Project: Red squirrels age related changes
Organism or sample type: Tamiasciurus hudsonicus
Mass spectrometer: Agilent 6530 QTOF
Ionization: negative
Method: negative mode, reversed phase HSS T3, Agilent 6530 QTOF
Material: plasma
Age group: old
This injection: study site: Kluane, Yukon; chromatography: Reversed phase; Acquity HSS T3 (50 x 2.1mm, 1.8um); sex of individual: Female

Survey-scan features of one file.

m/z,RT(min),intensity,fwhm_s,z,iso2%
401.210,15.84,1.6e3,6,-,-
291.068,15.85,3.2e3,11,1,-
427.226,15.91,2.6e3,5,-,-
209.153,15.93,2.2e3,5,-,-
321.133,15.93,1.8e3,4,1,-
289.121,15.93,1.7e3,6,-,-
269.139,15.93,1.6e3,10,-,-
513.270,15.93,1.6e3,12,-,-
453.213,15.96,5.3e3,5,1,-
309.072,15.96,1.6e3,12,-,-
413.202,15.97,4.1e3,13,1,-
447.180,15.98,3.5e3,8,1,-
457.208,15.98,3.2e3,11,-,-
242.176,16.00,7.7e3,5,1,-
530.279,16.00,5.1e3,7,1,12
449.184,16.00,1.5e3,10,-,-
263.072,16.03,2.2e3,23,-,-
331.155,16.03,4.5e3,5,1,-
243.077,16.05,2.7e3,5,-,-
253.108,16.06,6.4e3,5,-,-
245.070,16.06,1.9e3,8,-,-
507.224,16.07,2.3e3,4,1,-
469.209,16.08,5.4e3,5,1,9
470.211,16.09,1.6e3,5,-,-
634.300,16.11,3.8e3,7,1,-
638.330,16.11,1.5e3,19,-,-
269.839,16.13,1.9e3,124,-,-
443.226,16.13,2.9e3,7,1,27
263.126,16.14,1.7e3,14,-,-
545.203,16.15,6.0e3,4,-,-
417.195,16.16,4.7e3,10,1,23
217.865,16.16,1.8e3,119,-,-
546.221,16.16,1.7e3,5,-,-
427.228,16.17,4.9e3,4,1,-
511.255,16.18,2.6e3,7,1,-
416.193,16.19,2.5e3,8,-,-
642.324,16.19,2.4e3,8,-,-
497.276,16.20,2.6e3,5,1,-
134.890,16.23,1.5e3,22,-,-
265.144,16.23,1.9e3,5,-,-
429.204,16.26,1.7e3,18,1,-
399.196,16.28,2.5e3,6,-,-
449.272,16.28,2.1e3,9,-,-
409.222,16.29,3.4e3,5,1,-
242.945,16.29,1.6e3,12,-,-
401.210,16.29,1.5e3,7,-,-
246.076,16.29,1.4e3,21,-,-
219.849,16.30,1.8e3,7,-,-
242.948,16.30,1.6e3,9,-,-
411.204,16.34,1.7e3,14,-,-
491.300,16.35,4.4e3,5,1,-
427.204,16.35,1.6e3,6,-,-
596.320,16.39,2.5e3,6,1,-
571.218,16.39,2.1e3,5,1,-
257.175,16.42,2.3e3,5,-,-
594.303,16.42,1.9e3,11,1,-
509.241,16.43,4.9e3,6,1,-
209.117,16.43,1.4e3,7,-,-
164.836,16.44,1.6e3,16,-,-
624.272,16.46,2.2e3,5,1,-
702.290,16.46,1.5e3,5,1,26
242.946,16.48,2.2e3,9,-,-
413.213,16.48,1.5e3,16,1,-
493.244,16.49,4.2e3,5,1,11
265.852,16.49,1.7e3,64,-,-
651.338,16.50,2.0e3,7,-,-
535.254,16.50,1.6e3,5,1,-
431.186,16.51,1.5e3,15,-,-
247.083,16.52,3.1e3,81,-,-
523.217,16.52,1.6e3,7,-,-
187.134,16.53,7.2e3,5,1,-
628.346,16.53,6.2e3,7,1,11
507.225,16.54,2.0e3,6,1,-
275.165,16.57,3.9e3,5,1,-
323.185,16.58,1.8e3,9,1,-
602.286,16.58,1.5e3,7,1,-
530.279,16.58,5.9e3,8,1,15
514.284,16.58,3.0e3,8,-,-
612.316,16.59,8.7e3,6,1,13
463.211,16.60,3.0e3,19,1,42
395.208,16.61,3.8e3,17,1,-
441.213,16.61,2.1e3,22,-,-
427.203,16.62,4.7e3,5,1,-
134.865,16.63,1.7e3,115,-,-
431.180,16.63,2.6e3,7,1,-
239.129,16.64,4.6e3,5,1,-
473.238,16.66,1.7e3,25,-,-
493.244,16.68,1.5e3,5,-,-
211.134,16.71,2.5e3,5,-,-
229.145,16.73,4.0e3,5,1,-
323.184,16.78,1.5e3,5,-,-
415.204,16.79,1.5e3,22,1,-
586.289,16.80,3.3e3,5,1,-
618.317,16.80,2.5e3,9,1,43
584.277,16.81,2.0e3,5,1,-
637.357,16.83,3.9e3,4,1,-
511.256,16.83,2.2e3,7,-,-
547.222,16.85,1.9e3,3,-,-
102.956,16.86,2.2e3,340,-,-
221.843,16.87,1.5e3,73,-,-
